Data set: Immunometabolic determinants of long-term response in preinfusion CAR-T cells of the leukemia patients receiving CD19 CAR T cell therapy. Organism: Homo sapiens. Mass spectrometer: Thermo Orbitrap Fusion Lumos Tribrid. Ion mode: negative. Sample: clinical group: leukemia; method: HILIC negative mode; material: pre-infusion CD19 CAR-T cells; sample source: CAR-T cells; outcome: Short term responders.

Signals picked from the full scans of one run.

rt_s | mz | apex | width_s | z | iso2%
464 | 141.024 | 5.0e4 | 6 | - | -
464 | 496.835 | 3.9e4 | 28 | - | -
464 | 498.890 | 2.6e4 | 24 | - | -
464 | 112.989 | 2.5e4 | 6 | - | -
465 | 202.058 | 1.8e5 | 8 | - | -
465 | 300.992 | 3.0e4 | 4 | - | -
466 | 91.030 | 1.3e5 | 5 | - | -
466 | 396.876 | 7.6e4 | 27 | - | -
466 | 328.959 | 5.9e4 | 52 | - | -
466 | 558.856 | 2.7e4 | 27 | - | -
466 | 534.820 | 2.6e4 | 13 | - | -
466 | 376.892 | 4.0e4 | 18 | - | -
467 | 396.931 | 1.2e5 | 32 | - | -
467 | 202.037 | 6.0e4 | 8 | - | -
467 | 516.810 | 4.8e4 | 22 | - | -
467 | 202.043 | 4.5e4 | 5 | - | -
467 | 89.814 | 3.0e4 | 24 | - | -
467 | 416.886 | 2.9e4 | 17 | - | -
467 | 202.118 | 2.6e4 | 11 | - | -
467 | 124.122 | 2.7e5 | 2 | - | -
468 | 91.030 | 1.4e5 | 4 | - | -
468 | 286.951 | 5.4e4 | 51 | - | -
468 | 438.923 | 4.6e4 | 28 | - | -
468 | 202.021 | 3.3e4 | 5 | - | -
469 | 92.928 | 3.2e4 | 8 | - | -
469 | 337.910 | 3.2e4 | 31 | - | -
471 | 338.964 | 1.2e5 | 68 | - | -
471 | 398.930 | 6.5e4 | 25 | - | -
471 | 124.122 | 2.8e5 | 5 | - | -
471 | 118.051 | 2.6e5 | 4 | - | -
471 | 430.157 | 3.4e4 | 10 | - | -
472 | 73.029 | 2.1e5 | 5 | - | -
472 | 200.055 | 7.8e4 | 7 | - | -
472 | 141.024 | 4.4e4 | 5 | - | -
473 | 202.054 | 9.0e4 | 4 | - | -
474 | 73.029 | 2.4e5 | 3 | - | -
474 | 115.040 | 1.9e5 | 5 | - | -
474 | 172.036 | 1.5e5 | 5 | - | -
474 | 91.030 | 1.3e5 | 4 | - | -
475 | 460.167 | 1.6e5 | 6 | 1 | -
475 | 505.115 | 1.2e5 | 8 | 1 | -
475 | 257.028 | 8.8e4 | 5 | - | -
475 | 292.016 | 6.7e4 | 10 | - | -
475 | 286.000 | 4.0e4 | 43 | - | -
475 | 539.020 | 3.6e4 | 7 | - | -
475 | 587.118 | 2.9e4 | 7 | - | -
475 | 345.079 | 2.4e4 | 8 | - | -
475 | 202.058 | 2.8e5 | 6 | - | -
475 | 121.044 | 2.7e5 | 42 | - | -
475 | 374.094 | 2.0e5 | 28 | 1 | -
475 | 202.096 | 1.7e5 | 10 | - | -
475 | 461.042 | 1.1e5 | 8 | - | -
475 | 202.103 | 8.6e4 | 11 | - | -
475 | 341.084 | 5.7e4 | 8 | - | -
475 | 89.814 | 4.0e4 | 9 | - | -
475 | 383.065 | 3.1e4 | 7 | - | -
475 | 459.089 | 2.8e4 | 7 | - | -
475 | 152.035 | 2.7e4 | 83 | - | -
476 | 371.119 | 2.6e5 | 29 | - | -
476 | 343.114 | 2.3e5 | 8 | - | -
476 | 683.226 | 1.3e5 | 6 | - | -
476 | 415.109 | 8.1e4 | 7 | - | -
476 | 202.106 | 7.0e4 | 9 | - | -
476 | 459.135 | 5.1e4 | 6 | - | -
476 | 242.176 | 4.7e4 | 72 | - | -
476 | 341.128 | 7.5e4 | 7 | - | -
476 | 363.091 | 4.2e4 | 8 | - | -
476 | 387.114 | 4.1e4 | 9 | - | -
476 | 433.120 | 3.6e4 | 7 | - | -
476 | 579.012 | 2.6e4 | 6 | - | -
477 | 175.025 | 1.4e5 | 2 | - | -
477 | 417.125 | 8.7e4 | 7 | - | -
477 | 439.086 | 6.0e4 | 7 | - | -
477 | 455.102 | 4.2e4 | 7 | - | -
477 | 399.114 | 3.6e4 | 5 | - | -
477 | 481.117 | 3.2e4 | 7 | - | -
477 | 189.040 | 2.7e4 | 6 | - | -
477 | 521.088 | 2.6e4 | 6 | - | -
477 | 227.165 | 2.5e4 | 58 | - | -
478 | 202.061 | 2.8e5 | 9 | - | -
478 | 202.046 | 8.5e4 | 10 | - | -
478 | 202.476 | 8.1e4 | 7 | - | -
478 | 178.294 | 5.3e4 | 9 | - | -
478 | 565.136 | 5.2e4 | 8 | - | -
478 | 543.045 | 3.4e4 | 7 | - | -
478 | 173.118 | 3.0e4 | 70 | - | -
478 | 121.044 | 2.4e5 | 8 | - | -
478 | 462.044 | 2.7e4 | 5 | - | -
478 | 705.208 | 2.4e4 | 6 | - | -
479 | 100.004 | 1.4e5 | 207 | - | -
479 | 401.076 | 1.1e5 | 7 | - | -
479 | 201.685 | 1.1e5 | 7 | - | -
479 | 484.136 | 7.5e4 | 8 | - | -
479 | 765.229 | 3.8e4 | 7 | - | -
479 | 684.228 | 3.6e4 | 6 | - | -
479 | 344.117 | 3.3e4 | 7 | - | -
479 | 479.053 | 3.2e4 | 7 | - | -
479 | 465.068 | 2.9e4 | 9 | - | -
479 | 213.038 | 2.7e4 | 31 | - | -
479 | 74.025 | 9.7e4 | 17 | - | -
479 | 431.140 | 2.5e4 | 7 | - | -
480 | 124.122 | 2.7e5 | 6 | - | -
480 | 245.103 | 2.7e4 | 13 | - | -
480 | 145.014 | 4.4e4 | 4 | - | -
481 | 150.002 | 2.4e4 | 64 | - | -
481 | 113.024 | 1.7e5 | 31 | - | -
481 | 76.970 | 8.0e4 | 66 | - | -
481 | 139.001 | 4.3e4 | 7 | - | -
481 | 215.017 | 3.2e4 | 15 | - | -
481 | 156.028 | 2.9e4 | 7 | - | -
482 | 178.291 | 5.5e4 | 3 | - | -
482 | 89.814 | 3.0e4 | 9 | - | -
482 | 246.046 | 2.9e4 | 2 | - | -
482 | 356.920 | 3.4e4 | 23 | - | -
483 | 202.049 | 7.4e4 | 5 | - | -
483 | 201.114 | 2.6e4 | 51 | - | -
483 | 393.102 | 2.5e4 | 30 | - | -
483 | 73.029 | 2.4e5 | 5 | - | -
483 | 72.993 | 1.8e5 | 10 | - | -
483 | 161.009 | 2.7e4 | 9 | - | -
484 | 189.040 | 2.5e4 | 5 | - | -
484 | 99.009 | 7.8e4 | 3 | - | -
484 | 117.929 | 2.9e4 | 78 | - | -
484 | 572.805 | 2.8e4 | 34 | - | -
485 | 280.997 | 8.2e4 | 69 | - | -
485 | 348.078 | 7.8e4 | 30 | - | -
486 | 172.965 | 3.8e4 | 11 | - | -
486 | 121.044 | 2.2e5 | 3 | - | -
486 | 372.123 | 4.3e4 | 28 | - | -
487 | 154.966 | 6.7e4 | 4 | - | -
487 | 237.950 | 3.0e4 | 65 | - | -
488 | 254.906 | 1.2e5 | 69 | - | -
488 | 255.075 | 9.6e4 | 9 | - | -
488 | 350.075 | 3.3e4 | 17 | - | -
488 | 91.030 | 1.4e5 | 14 | - | -
488 | 314.873 | 1.2e5 | 36 | - | -
488 | 394.905 | 7.7e4 | 49 | 1 | -
488 | 199.036 | 3.1e4 | 43 | - | -
489 | 121.044 | 2.2e5 | 3 | - | -
489 | 201.684 | 1.1e5 | 19 | - | -
489 | 178.984 | 7.5e4 | 76 | - | -
489 | 311.098 | 7.4e4 | 28 | - | -
489 | 453.123 | 5.7e4 | 28 | - | -
489 | 202.118 | 3.0e4 | 6 | - | -
489 | 458.898 | 2.9e4 | 47 | - | -
489 | 202.115 | 2.9e4 | 8 | - | -
489 | 349.072 | 2.0e5 | 30 | - | -
489 | 252.978 | 6.6e4 | 52 | - | -
489 | 202.112 | 5.1e4 | 12 | - | -
489 | 358.975 | 3.0e4 | 52 | - | -
490 | 202.044 | 1.0e5 | 5 | - | -
490 | 174.041 | 4.9e4 | 5 | - | -
490 | 355.088 | 4.5e4 | 11 | - | -
490 | 494.828 | 4.2e4 | 32 | - | -
490 | 218.067 | 3.7e4 | 8 | - | -
490 | 316.926 | 8.4e4 | 62 | - | -
490 | 293.176 | 8.0e4 | 81 | - | -
490 | 335.938 | 7.3e4 | 64 | - | -
490 | 198.991 | 6.2e4 | 78 | - | -
490 | 141.023 | 4.8e4 | 13 | - | -
490 | 336.935 | 4.6e4 | 35 | - | -
490 | 172.966 | 3.4e4 | 18 | - | -
490 | 196.903 | 2.9e4 | 42 | - | -
490 | 278.942 | 2.5e4 | 19 | - | -
491 | 99.009 | 7.7e4 | 6 | - | -
491 | 246.958 | 3.1e4 | 59 | - | -
491 | 121.044 | 2.3e5 | 5 | - | -
491 | 313.931 | 2.3e5 | 53 | - | -
491 | 131.035 | 1.6e5 | 51 | - | -
491 | 175.025 | 1.5e5 | 2 | - | -
491 | 201.686 | 8.3e4 | 3 | 3 | -
491 | 398.120 | 7.1e4 | 7 | - | -
491 | 195.089 | 3.4e4 | 10 | - | -
491 | 454.872 | 2.9e4 | 21 | - | -
492 | 202.476 | 5.7e4 | 6 | - | -
492 | 346.879 | 3.7e4 | 22 | - | -
492 | 214.913 | 3.0e4 | 40 | - | -
492 | 330.956 | 2.8e4 | 25 | - | -
492 | 470.828 | 2.6e4 | 25 | - | -
492 | 178.294 | 2.5e4 | 4 | - | -
492 | 250.981 | 1.7e5 | 66 | - | -
492 | 287.911 | 7.0e4 | 63 | - | -
492 | 309.068 | 3.6e4 | 5 | - | -
493 | 128.035 | 2.0e5 | 59 | 1 | -
493 | 202.058 | 1.8e5 | 4 | - | -
493 | 319.027 | 1.5e5 | 6 | - | -
493 | 457.167 | 8.5e4 | 6 | 1 | -
493 | 313.113 | 4.7e4 | 5 | - | -
493 | 297.244 | 3.7e4 | 113 | - | -
493 | 203.020 | 2.8e4 | 5 | - | -
494 | 227.065 | 2.7e5 | 7 | 1 | -
494 | 400.976 | 2.7e4 | 7 | - | -
494 | 72.993 | 1.9e5 | 25 | - | -
494 | 127.051 | 1.6e5 | 6 | - | -
494 | 257.960 | 1.4e5 | 67 | - | -
494 | 397.004 | 4.4e4 | 5 | - | -
494 | 230.040 | 2.5e4 | 6 | - | -
495 | 99.009 | 1.0e5 | 5 | - | -
495 | 288.909 | 2.0e5 | 62 | - | -
495 | 364.889 | 8.0e4 | 26 | - | -
495 | 268.901 | 5.4e4 | 62 | - | -
495 | 270.898 | 2.5e4 | 21 | - | -
496 | 332.884 | 7.8e4 | 37 | - | -
496 | 476.908 | 2.9e4 | 34 | - | -
496 | 355.978 | 4.8e4 | 11 | - | -
496 | 416.141 | 2.8e4 | 4 | - | -
497 | 174.041 | 5.4e4 | 3 | - | -
497 | 391.908 | 4.6e4 | 35 | - | -
497 | 278.000 | 1.5e5 | 9 | - | -
497 | 202.049 | 8.3e4 | 12 | - | -
497 | 392.851 | 7.0e4 | 32 | - | -
497 | 372.866 | 6.7e4 | 61 | - | -
497 | 194.906 | 6.0e4 | 61 | - | -
497 | 412.825 | 4.9e4 | 34 | - | -
497 | 202.037 | 3.3e4 | 6 | - | -
497 | 352.858 | 2.9e4 | 34 | - | -
497 | 236.918 | 2.7e4 | 5 | - | -
497 | 136.936 | 2.5e4 | 44 | - | -
498 | 186.038 | 7.0e4 | 5 | - | -
498 | 215.092 | 3.7e4 | 68 | - | -
499 | 116.929 | 2.0e5 | 82 | - | -
499 | 371.868 | 1.0e5 | 60 | - | -
499 | 197.994 | 8.0e4 | 75 | 1 | -
499 | 274.880 | 5.3e4 | 44 | - | -
499 | 516.810 | 3.9e4 | 31 | - | -
499 | 236.105 | 3.5e4 | 73 | - | -
499 | 129.056 | 1.7e5 | 49 | - | -
499 | 213.001 | 2.9e4 | 29 | - | -
500 | 138.042 | 3.3e4 | 8 | - | -
500 | 188.056 | 4.1e4 | 7 | - | -
501 | 253.086 | 5.4e4 | 9 | - | -
501 | 255.961 | 4.4e4 | 43 | - | -
502 | 87.009 | 2.7e5 | 66 | - | -
502 | 99.009 | 1.2e5 | 9 | - | -
502 | 147.030 | 1.0e5 | 21 | - | -
502 | 161.009 | 5.4e4 | 4 | - | -
502 | 152.986 | 4.3e4 | 4 | - | -
502 | 159.030 | 3.8e4 | 11 | - | -
502 | 98.025 | 1.3e5 | 81 | - | -
502 | 113.036 | 9.0e4 | 8 | - | -
502 | 242.052 | 7.3e4 | 5 | - | -
502 | 125.024 | 6.8e4 | 5 | - | -
502 | 308.099 | 4.7e4 | 9 | - | -
502 | 162.015 | 3.7e4 | 4 | - | -
502 | 97.029 | 3.5e4 | 14 | - | -
502 | 141.024 | 3.4e4 | 3 | - | -
502 | 383.114 | 3.3e4 | 4 | - | -
502 | 216.053 | 2.7e4 | 7 | - | -
502 | 140.012 | 2.6e4 | 7 | - | -
503 | 114.020 | 1.2e5 | 79 | - | -
503 | 221.012 | 8.9e4 | 5 | - | -
503 | 159.066 | 6.3e4 | 74 | - | -
503 | 225.061 | 5.0e4 | 5 | - | -
503 | 213.049 | 4.9e4 | 7 | - | -
503 | 201.077 | 3.2e4 | 53 | - | -
503 | 167.036 | 3.0e4 | 94 | - | -
503 | 277.033 | 2.7e4 | 4 | - | -
503 | 121.044 | 2.5e5 | 13 | - | -
503 | 115.040 | 2.2e5 | 82 | - | -
503 | 296.051 | 1.3e5 | 7 | - | -
503 | 315.927 | 1.1e5 | 66 | - | -
503 | 474.853 | 8.6e4 | 31 | - | -
503 | 182.022 | 3.5e4 | 6 | - | -
503 | 221.004 | 3.4e4 | 10 | - | -
503 | 436.858 | 3.4e4 | 26 | - | -
503 | 237.062 | 3.3e4 | 4 | - | -
503 | 392.906 | 3.2e4 | 42 | - | -
503 | 508.813 | 3.1e4 | 46 | - | -
503 | 295.005 | 2.8e4 | 29 | - | -
503 | 496.835 | 2.8e4 | 32 | - | -
504 | 202.044 | 8.7e4 | 8 | - | -
504 | 202.115 | 3.8e4 | 13 | - | -
504 | 202.055 | 8.6e4 | 7 | - | -
504 | 202.109 | 4.8e4 | 6 | - | -
504 | 202.019 | 3.4e4 | 9 | - | -
504 | 157.026 | 2.8e4 | 57 | - | -
504 | 305.012 | 2.7e4 | 7 | - | -
505 | 111.020 | 2.7e5 | 47 | - | -
505 | 124.122 | 2.3e5 | 3 | 1 | -
505 | 388.014 | 4.2e4 | 6 | - | -
505 | 199.023 | 3.6e4 | 14 | - | -
505 | 89.814 | 3.5e4 | 10 | - | -
505 | 431.835 | 2.7e4 | 21 | - | -
507 | 76.970 | 7.6e4 | 20 | - | -
507 | 257.028 | 7.3e4 | 7 | - | -
507 | 435.861 | 5.4e4 | 34 | - | -
507 | 293.891 | 2.6e5 | 61 | - | -
507 | 121.030 | 1.8e5 | 48 | - | -
507 | 311.902 | 1.6e5 | 59 | - | -
507 | 366.886 | 3.7e4 | 9 | - | -
508 | 95.025 | 1.3e5 | 88 | - | -
508 | 155.947 | 9.3e4 | 62 | - | -
508 | 174.962 | 5.3e4 | 46 | - | -
508 | 250.994 | 4.8e4 | 6 | - | -
508 | 235.921 | 4.1e4 | 56 | - | -
508 | 309.040 | 3.3e4 | 4 | - | -
508 | 295.888 | 2.9e4 | 21 | - | -
508 | 174.955 | 2.7e5 | 62 | - | -
508 | 374.894 | 2.6e5 | 72 | 1 | -
508 | 202.058 | 2.3e5 | 14 | - | -
508 | 312.899 | 1.2e5 | 62 | - | -
508 | 258.958 | 1.1e5 | 67 | - | -
508 | 316.982 | 1.0e5 | 62 | - | -
508 | 168.991 | 8.7e4 | 10 | - | -
508 | 202.472 | 8.6e4 | 9 | - | -
508 | 156.001 | 6.0e4 | 81 | - | -
508 | 377.085 | 3.5e4 | 7 | - | -
509 | 293.945 | 6.1e4 | 45 | - | -
509 | 234.929 | 5.7e4 | 58 | - | -
509 | 214.968 | 4.9e4 | 47 | - | -
509 | 294.942 | 4.2e4 | 56 | - | -
509 | 286.898 | 3.3e4 | 36 | - | -
509 | 147.012 | 2.8e4 | 34 | - | -
509 | 294.888 | 1.9e5 | 45 | - | -
509 | 156.944 | 6.1e4 | 57 | - | -
509 | 200.955 | 3.4e4 | 13 | - | -
509 | 270.898 | 2.8e4 | 8 | - | -
510 | 209.934 | 1.1e5 | 44 | - | -
510 | 430.835 | 8.0e4 | 49 | - | -
510 | 289.908 | 3.2e4 | 21 | - | -
510 | 196.055 | 2.9e4 | 17 | - | -
511 | 212.928 | 3.8e4 | 42 | - | -
511 | 115.004 | 1.5e5 | 11 | - | -
511 | 202.038 | 5.9e4 | 10 | - | -
511 | 288.969 | 3.5e4 | 6 | - | -
512 | 124.122 | 2.2e5 | 9 | - | -
512 | 510.062 | 5.4e4 | 6 | - | -
512 | 138.971 | 2.8e4 | 5 | - | -
512 | 175.061 | 2.6e4 | 47 | - | -
512 | 368.038 | 1.1e5 | 6 | - | -
512 | 171.066 | 9.6e4 | 39 | - | -
512 | 450.041 | 9.3e4 | 6 | - | -
512 | 336.898 | 5.2e4 | 8 | - | -
512 | 153.991 | 4.8e4 | 7 | - | -
512 | 173.045 | 4.5e4 | 52 | - | -
512 | 532.044 | 4.1e4 | 5 | - | -
512 | 310.956 | 2.7e4 | 61 | - | -
512 | 406.023 | 2.4e4 | 6 | - | -
513 | 121.044 | 2.1e5 | 13 | - | -
513 | 171.006 | 1.3e5 | 6 | - | -
513 | 424.033 | 9.6e4 | 5 | - | -
513 | 466.014 | 8.5e4 | 6 | - | -
513 | 353.054 | 5.5e4 | 5 | - | -
513 | 224.989 | 4.4e4 | 27 | - | -
513 | 502.010 | 4.1e4 | 5 | - | -
513 | 231.978 | 3.9e4 | 25 | - | -
513 | 130.957 | 3.7e4 | 21 | - | -
513 | 487.996 | 3.4e4 | 6 | - | -
513 | 347.103 | 3.0e4 | 5 | - | -
513 | 299.007 | 3.0e4 | 45 | - | -
513 | 175.072 | 2.7e4 | 24 | - | -
513 | 231.088 | 2.6e4 | 53 | - | -
513 | 263.949 | 2.6e4 | 13 | - | -
513 | 221.066 | 2.5e4 | 45 | - | -
514 | 88.004 | 2.4e5 | 68 | - | -
514 | 121.030 | 1.8e5 | 53 | - | -
514 | 331.072 | 1.2e5 | 4 | - | -
514 | 202.809 | 6.0e4 | 7 | - | -
514 | 187.073 | 4.7e4 | 7 | - | -
514 | 444.032 | 3.9e4 | 5 | - | -
514 | 202.018 | 3.8e4 | 4 | - | -
514 | 228.160 | 2.5e4 | 57 | - | -
514 | 202.075 | 2.5e4 | 19 | - | -
515 | 202.111 | 4.1e4 | 19 | - | -
515 | 282.958 | 5.0e4 | 11 | - | -
515 | 120.060 | 3.7e4 | 113 | - | -
515 | 378.134 | 3.6e4 | 5 | - | -
515 | 157.123 | 2.5e4 | 98 | - | -
515 | 399.144 | 2.5e4 | 7 | - | -
516 | 124.122 | 2.4e5 | 8 | 1 | -
516 | 246.109 | 5.1e4 | 10 | - | -
516 | 241.023 | 3.0e4 | 5 | - | -
517 | 263.940 | 9.5e4 | 58 | - | -
517 | 202.476 | 7.7e4 | 21 | - | -
517 | 91.030 | 1.5e5 | 9 | - | -
517 | 173.004 | 5.3e4 | 20 | - | -
517 | 273.891 | 3.3e4 | 13 | - | -
517 | 244.961 | 2.6e4 | 22 | - | -
518 | 156.998 | 6.6e4 | 68 | - | -
518 | 136.991 | 4.8e4 | 94 | - | -
518 | 211.931 | 4.8e4 | 45 | - | -
518 | 416.876 | 4.4e4 | 11 | - | -
518 | 405.032 | 4.4e4 | 6 | - | -
518 | 442.988 | 3.7e4 | 6 | - | -
518 | 304.928 | 2.5e4 | 20 | - | -
518 | 123.902 | 2.5e4 | 59 | - | -
518 | 338.898 | 7.8e4 | 10 | - | -
518 | 201.682 | 6.0e4 | 9 | - | -
518 | 166.984 | 5.4e4 | 28 | - | -
518 | 401.006 | 3.5e4 | 4 | - | -
518 | 358.909 | 3.1e4 | 15 | - | -
519 | 345.010 | 1.8e5 | 5 | 1 | -
519 | 427.014 | 9.2e4 | 5 | - | -
519 | 199.023 | 4.1e4 | 9 | - | -
519 | 172.965 | 3.7e4 | 7 | - | -
519 | 288.899 | 2.5e4 | 24 | - | -
519 | 141.022 | 4.2e4 | 6 | - | -
519 | 314.979 | 3.0e4 | 9 | - | -
519 | 464.969 | 2.5e4 | 5 | - | -
520 | 99.009 | 9.9e4 | 217 | - | -
